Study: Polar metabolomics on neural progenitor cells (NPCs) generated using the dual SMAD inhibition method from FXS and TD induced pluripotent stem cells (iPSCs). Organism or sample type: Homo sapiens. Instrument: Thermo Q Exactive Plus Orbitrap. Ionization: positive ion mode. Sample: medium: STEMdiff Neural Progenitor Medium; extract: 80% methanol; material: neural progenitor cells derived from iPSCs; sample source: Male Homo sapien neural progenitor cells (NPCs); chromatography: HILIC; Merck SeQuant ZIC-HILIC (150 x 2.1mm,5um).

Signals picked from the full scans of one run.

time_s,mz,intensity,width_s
9,171.156,6.5e4,22
9,185.115,4.7e4,9
10,145.986,8.2e4,49
15,139.018,4.8e4,6
15,170.092,4.5e4,7
15,135.044,4.2e4,6
16,117.074,5.0e4,10
16,168.123,4.9e4,23
16,142.098,4.0e4,16
17,244.238,5.5e4,16
17,115.095,4.3e4,22
17,145.076,4.1e4,26
17,262.144,3.9e4,22
17,219.195,3.5e4,12
19,160.901,7.4e4,56
19,108.064,5.6e4,13
19,286.958,5.0e4,10
19,482.405,4.7e4,10
19,159.095,4.7e4,13
19,176.082,4.6e4,12
19,153.091,3.9e4,13
20,404.236,4.7e4,19
20,96.064,4.0e4,20
20,277.095,4.0e4,12
20,212.106,3.7e4,7
22,394.352,4.2e4,22
22,105.070,4.2e4,14
23,116.118,6.6e4,25
23,154.061,5.8e4,10
23,228.123,4.3e4,25
26,208.133,3.8e4,17
28,119.061,4.7e4,30
28,424.363,4.7e4,16
28,135.081,4.7e4,46
29,205.108,5.2e4,17
29,160.097,5.2e4,13
29,164.071,4.9e4,23
29,251.070,3.9e4,19
29,288.253,3.6e4,7
29,186.185,3.4e4,26
